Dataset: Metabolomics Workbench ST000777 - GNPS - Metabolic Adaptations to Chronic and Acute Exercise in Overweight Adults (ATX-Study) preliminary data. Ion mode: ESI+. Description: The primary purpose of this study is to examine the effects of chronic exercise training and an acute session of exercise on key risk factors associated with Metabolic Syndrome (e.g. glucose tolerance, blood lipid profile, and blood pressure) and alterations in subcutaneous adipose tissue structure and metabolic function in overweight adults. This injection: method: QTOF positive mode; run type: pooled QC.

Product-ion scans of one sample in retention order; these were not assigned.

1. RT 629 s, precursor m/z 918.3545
[612.8881, 8]
[613.8913, 77]
[614.8967, 9]
[617.5627, 3]
[918.3483, 100]

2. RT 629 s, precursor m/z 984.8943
[60.0868, 1]
[88.1137, 2]
[100.1132, 2]
[102.1292, 17]
[604.5460, 3]
[984.8953, 100]

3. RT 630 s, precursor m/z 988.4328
[88.1149, 13]
[102.1265, 3]
[116.1444, 4]
[905.7181, 4]
[988.4349, 100]

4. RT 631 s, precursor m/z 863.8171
[550.4950, 4]
[552.5028, 6]
[561.4918, 8]
[562.4919, 13]
[563.5033, 44]
[564.5048, 77]
[565.5192, 30]
[566.5244, 52]
[575.5065, 26]
[576.5053, 52]
[577.5179, 20]
[578.5224, 51]
[589.5193, 50]
[590.5231, 100]
[591.5338, 7]
[592.5444, 16]
[603.5354, 14]
[604.5406, 29]
[605.5464, 3]
[606.5571, 14]
[846.7371, 3]
[846.7758, 4]

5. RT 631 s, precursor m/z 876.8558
[265.2527, 4]
[575.5042, 5]
[577.5177, 100]
[579.5334, 4]
[603.5335, 76]
[859.7736, 5]

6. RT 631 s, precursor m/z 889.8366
[575.5072, 7]
[576.5073, 11]
[578.5273, 5]
[588.5057, 8]
[589.5201, 47]
[590.5244, 100]
[591.5353, 44]
[592.5397, 83]
[601.5221, 28]
[602.5225, 81]
[603.5378, 11]
[604.5372, 22]
[615.5335, 8]
[616.5373, 18]
[872.7791, 19]

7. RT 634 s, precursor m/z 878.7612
[576.5060, 4]
[577.5181, 43]
[578.5215, 100]
[579.5247, 94]
[580.5364, 3]
[603.5347, 21]
[604.5382, 68]
[605.5412, 71]
[861.7822, 7]

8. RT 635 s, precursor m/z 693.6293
[135.1127, 3]
[163.1435, 3]
[204.1821, 4]
[216.1871, 3]
[243.2140, 4]
[245.2216, 5]
[257.2245, 4]
[259.2397, 5]
[369.3534, 31]
[370.3571, 100]
[371.3589, 89]
[372.3656, 45]
[676.5947, 4]
[676.6199, 5]
[693.6373, 50]

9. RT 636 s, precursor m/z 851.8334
[549.4849, 4]
[550.4913, 8]
[551.5056, 31]
[552.5082, 57]
[577.5214, 41]
[578.5240, 100]
[580.5384, 5]
[606.5551, 4]

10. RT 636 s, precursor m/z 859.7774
[184.0741, 1]
[265.2500, 1]
[529.4892, 2]
[552.5125, 1]
[575.5150, 2]
[577.5173, 42]
[578.5377, 2]
[579.5339, 9]
[603.5350, 31]
[758.5625, 4]
[859.7710, 100]

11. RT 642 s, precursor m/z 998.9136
[88.1132, 13]
[100.1155, 1]
[897.7654, 1]
[933.7720, 1]
[981.7443, 1]
[995.6774, 1]
[998.9147, 100]

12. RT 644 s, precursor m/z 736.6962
[88.0776, 9]
[88.1138, 88]
[178.9979, 6]
[369.3588, 7]
[431.2705, 3]
[431.2855, 8]
[701.5625, 12]
[701.5797, 8]
[701.6021, 3]
[718.6029, 12]
[736.7023, 100]

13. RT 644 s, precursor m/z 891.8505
[575.5037, 3]
[576.5055, 6]
[577.5187, 15]
[578.5223, 26]
[589.5204, 14]
[590.5231, 26]
[591.5330, 56]
[592.5387, 100]
[593.5499, 12]
[594.5522, 23]
[603.5360, 28]
[604.5391, 56]
[605.5551, 6]
[606.5548, 11]
[617.5519, 15]
[618.5538, 35]
[874.7914, 4]

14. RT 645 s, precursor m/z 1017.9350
[161.1337, 2]
[369.3514, 50]
[649.5894, 6]
[883.7609, 4]
[935.8140, 2]
[957.7169, 6]
[1017.9398, 100]

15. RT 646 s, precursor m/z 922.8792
[88.1139, 18]
[579.5269, 1]
[651.5284, 1]
[862.7953, 1]
[905.7633, 1]
[919.9251, 1]
[922.8754, 100]

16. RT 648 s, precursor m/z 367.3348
[88.1123, 10]
[89.1157, 11]
[93.0676, 4]
[161.1318, 6]
[169.0957, 4]
[202.0465, 3]
[227.1719, 7]
[241.1913, 12]
[255.2042, 14]
[263.0182, 10]
[280.0995, 24]
[367.3358, 100]

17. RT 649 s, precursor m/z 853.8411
[551.5043, 7]
[552.5102, 13]
[579.5357, 11]
[580.5371, 24]
[608.5721, 1]
[714.7116, 1]
[780.7581, 3]
[851.1028, 1]
[853.8392, 100]

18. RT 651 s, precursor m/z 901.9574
[184.0746, 3]
[339.2898, 16]
[580.5502, 4]
[600.4983, 20]
[601.4906, 7]
[601.5209, 69]
[602.5209, 100]
[602.6334, 9]
[603.4965, 4]
[603.5217, 17]
[603.5490, 18]
[604.5350, 55]
[605.5301, 4]
[628.5283, 22]
[786.6009, 6]
[866.8077, 7]
[871.7635, 46]
[871.7958, 12]
[884.7798, 38]

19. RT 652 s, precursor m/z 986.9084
[100.1143, 13]
[969.8092, 16]
[986.9183, 100]

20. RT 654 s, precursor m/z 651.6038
[81.0725, 2]
[135.1151, 2]
[147.1202, 2]
[175.1425, 2]
[243.2195, 2]
[251.2024, 2]
[257.2310, 2]
[363.3290, 27]
[369.3508, 35]
[375.3236, 1]
[375.3342, 4]
[431.3785, 2]
[651.6069, 100]

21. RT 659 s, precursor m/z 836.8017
[184.0739, 57]
[537.5224, 46]
[549.4858, 10]
[551.4877, 8]
[551.5125, 3]
[563.4957, 17]
[563.5391, 76]
[565.5623, 25]
[577.5185, 22]
[579.5171, 4]
[579.5282, 4]
[579.5481, 4]
[651.5240, 3]
[651.5511, 5]
[653.6038, 6]
[653.6263, 6]
[715.4479, 4]
[716.4600, 5]
[735.5602, 3]
[775.5773, 4]
[776.5760, 9]
[776.6075, 8]
[777.5964, 17]
[819.7468, 3]
[819.7973, 5]
[836.8100, 100]

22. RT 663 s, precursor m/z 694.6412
[369.3513, 23]
[579.5356, 100]
[694.6464, 6]

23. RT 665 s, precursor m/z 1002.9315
[88.1125, 10]
[100.1165, 1]
[279.2429, 1]
[369.3499, 1]
[901.7996, 3]
[985.8519, 1]
[1002.9414, 100]

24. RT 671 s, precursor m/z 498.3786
[88.1128, 30]
[344.9419, 31]
[372.9699, 47]
[385.0021, 7]
[413.2686, 38]
[463.1076, 4]
[480.1432, 4]
[498.3752, 100]

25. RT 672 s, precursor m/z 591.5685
[71.0893, 2]
[127.1479, 1]
[133.0860, 2]
[201.1020, 1]
[278.1459, 2]
[533.3550, 2]
[574.4164, 6]
[574.4384, 2]
[591.5689, 100]

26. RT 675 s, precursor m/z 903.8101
[184.0682, 3]
[599.5087, 2]
[601.5199, 2]
[602.5171, 6]
[603.5339, 18]
[603.5643, 2]
[604.5372, 46]
[604.5656, 13]
[605.5541, 3]
[605.5803, 2]
[606.5583, 9]
[886.8182, 4]
[903.8228, 100]

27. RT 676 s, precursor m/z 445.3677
[89.0611, 5]
[139.0753, 7]
[289.3032, 20]
[315.1796, 10]
[316.1902, 20]
[427.3465, 6]
[428.3076, 89]
[445.3625, 100]

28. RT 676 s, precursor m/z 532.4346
[55.0268, 8]
[57.0741, 6]
[89.0581, 3]
[133.0916, 11]
[143.0161, 34]
[161.0252, 6]
[165.0852, 7]
[233.1855, 10]
[277.2140, 6]
[328.1728, 8]
[329.2139, 100]
[515.3571, 48]
[515.3953, 12]
[515.4143, 72]

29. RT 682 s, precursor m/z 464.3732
[74.0970, 23]
[102.1294, 3]
[149.0622, 8]
[207.0282, 9]
[208.0317, 15]
[343.0154, 18]
[381.1878, 6]
[447.1208, 47]
[464.3705, 100]

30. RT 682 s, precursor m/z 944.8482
[123.1139, 1]
[175.1445, 2]
[367.3311, 2]
[369.3555, 12]
[601.5021, 1]
[623.5785, 18]
[643.5649, 3]
[645.5555, 4]
[645.5674, 4]
[645.5955, 3]
[645.6096, 7]
[645.6427, 1]
[647.5742, 19]
[647.6397, 6]
[647.6497, 2]
[671.5787, 8]
[671.6208, 1]
[673.6525, 3]
[927.8996, 4]
[944.8344, 100]

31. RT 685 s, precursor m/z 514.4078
[88.1127, 44]
[102.1279, 5]
[456.2182, 14]
[514.4100, 100]

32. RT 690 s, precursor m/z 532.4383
[55.0207, 4]
[88.1151, 3]
[89.0049, 3]
[89.0596, 3]
[115.0209, 5]
[133.0887, 6]
[143.0165, 32]
[161.0276, 5]
[165.0905, 5]
[177.1100, 3]
[209.1162, 4]
[233.1924, 7]
[277.2152, 8]
[321.2485, 8]
[329.2144, 34]
[403.2354, 15]
[472.1850, 4]
[515.2147, 3]
[515.3621, 34]
[515.4135, 100]
[532.4330, 31]

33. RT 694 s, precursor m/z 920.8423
[367.3390, 4]
[369.3526, 5]
[623.5770, 100]
[647.5757, 11]
[920.8473, 65]

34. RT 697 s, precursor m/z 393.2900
[149.0234, 85]
[150.0270, 77]
[151.0287, 56]
[168.0376, 11]
[169.0394, 13]
[229.9282, 5]
[255.9108, 8]
[271.9372, 13]
[272.9414, 22]
[273.0057, 5]
[280.1645, 12]
[281.1589, 6]
[281.1720, 11]
[286.8816, 5]
[287.8970, 19]
[292.1988, 4]
[297.8863, 4]
[297.9137, 25]
[315.0286, 6]
[315.9317, 19]
[332.9101, 10]
[332.9482, 10]
[332.9964, 13]
[333.0195, 12]
[358.9413, 4]
[374.9749, 6]
[376.2527, 4]
[393.2924, 100]

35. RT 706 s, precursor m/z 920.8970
[369.3568, 11]
[575.5092, 6]
[577.5165, 10]
[621.6185, 42]
[621.6634, 2]
[647.6356, 69]
[649.6405, 7]
[675.6689, 3]
[776.5867, 4]
[835.6730, 14]
[838.6934, 4]
[860.7083, 2]
[903.8821, 10]
[920.8867, 100]

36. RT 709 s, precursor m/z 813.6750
[184.0732, 34]
[185.0757, 2]
[813.6849, 100]

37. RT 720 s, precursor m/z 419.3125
[71.0886, 6]
[88.1120, 35]
[89.1169, 16]
[149.0247, 51]
[186.9961, 4]
[232.9673, 30]
[256.9992, 7]
[275.1699, 12]
[298.9296, 8]
[298.9479, 16]
[340.9416, 35]
[358.9543, 65]
[419.3106, 100]

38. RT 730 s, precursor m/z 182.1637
[80.9452, 15]
[81.9572, 6]
[99.0899, 10]
[101.1057, 17]
[121.9600, 15]
[140.0482, 32]
[141.1360, 12]
[163.9673, 4]
[163.9731, 26]
[165.0806, 13]
[165.0933, 26]
[165.1142, 17]
[166.9875, 17]
[182.1624, 100]

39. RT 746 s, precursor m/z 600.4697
[88.1107, 1]
[89.0609, 2]
[102.1310, 1]
[133.0859, 2]
[177.1084, 2]
[383.3324, 1]
[415.2522, 17]
[518.3182, 1]
[540.2055, 5]
[583.4460, 3]
[600.4676, 100]

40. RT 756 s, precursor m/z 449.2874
[59.0624, 13]
[387.0900, 2]
[389.0140, 2]
[449.2867, 100]

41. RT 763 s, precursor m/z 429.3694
[88.1148, 27]
[89.1149, 5]
[102.1285, 56]
[103.1304, 24]
[165.0926, 16]
[166.0959, 7]
[271.1554, 25]
[272.1545, 35]
[272.1636, 5]
[300.1609, 7]
[368.9794, 19]
[371.1658, 22]
[429.3746, 100]

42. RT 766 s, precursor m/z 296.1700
[88.0748, 21]
[101.0613, 11]
[103.0383, 46]
[115.9500, 8]
[121.0227, 25]
[124.0781, 17]
[128.9517, 34]
[133.0841, 17]
[149.0223, 68]
[166.0025, 43]
[174.0033, 20]
[222.0693, 11]
[235.8970, 34]
[235.9843, 34]
[236.0292, 34]
[240.0775, 12]
[251.1489, 24]
[279.1418, 100]
[279.1899, 50]

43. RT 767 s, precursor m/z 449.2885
[59.0629, 17]
[112.9715, 1]
[128.9501, 1]
[204.9843, 2]
[284.9842, 4]
[307.0023, 1]
[328.9330, 1]
[337.1625, 2]
[344.9560, 1]
[344.9940, 5]
[354.9377, 4]
[364.1262, 1]
[366.9759, 1]
[367.2084, 2]
[371.9727, 7]
[387.0790, 3]
[388.9214, 3]
[388.9298, 1]
[388.9535, 3]
[388.9713, 3]
[389.0253, 1]
[404.9840, 3]
[430.9273, 1]
[431.0944, 6]
[449.2904, 100]

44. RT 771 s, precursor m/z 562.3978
[88.1122, 15]
[562.4030, 100]

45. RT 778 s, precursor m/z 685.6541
[295.1581, 1]
[440.3930, 2]
[467.4084, 2]
[468.4093, 2]
[649.1109, 7]
[685.6587, 100]

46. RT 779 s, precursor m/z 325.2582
[88.1133, 56]
[139.0578, 2]
[161.0230, 4]
[220.9738, 5]
[221.0053, 5]
[223.1080, 5]
[224.1406, 10]
[224.1702, 10]
[238.1525, 3]
[242.1892, 11]
[262.9605, 6]
[264.9349, 25]
[264.9734, 17]
[264.9937, 11]
[265.0325, 3]
[325.2570, 100]

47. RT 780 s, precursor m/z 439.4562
[59.0621, 3]
[88.1127, 100]
[100.1162, 17]
[102.1310, 47]
[105.0289, 17]
[127.0857, 5]
[166.0996, 16]
[214.9581, 25]
[283.8867, 14]
[297.2398, 22]
[300.9819, 7]
[317.0758, 8]
[338.2180, 16]
[352.1985, 24]
[352.2303, 24]
[354.1415, 32]
[357.1508, 48]
[379.1324, 8]
[379.2245, 33]
[380.1747, 25]
[397.2190, 34]
[439.4552, 98]

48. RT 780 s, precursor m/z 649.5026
[88.1127, 25]
[181.0798, 3]
[259.0772, 4]
[562.4056, 100]
[589.2476, 6]
[649.5005, 7]

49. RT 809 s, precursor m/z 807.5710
[184.0728, 7]
[185.0710, 2]
[415.2767, 1]
[624.5062, 2]
[722.4757, 19]
[744.4641, 20]
[748.5021, 2]
[807.5744, 100]

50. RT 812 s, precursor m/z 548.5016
[88.1134, 13]
[102.1297, 11]
[107.0503, 12]
[121.0655, 3]
[149.0590, 35]
[163.1118, 5]
[167.0702, 13]
[204.9824, 5]
[219.1686, 3]
[313.2486, 9]
[317.1044, 17]
[419.3535, 89]
[451.3811, 6]
[468.3940, 3]
[475.4152, 100]
[488.2398, 5]
[489.2598, 25]
[531.4776, 8]
[548.5043, 89]

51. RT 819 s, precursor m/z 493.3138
[102.1282, 97]
[103.1315, 36]
[476.2896, 5]
[493.3158, 100]
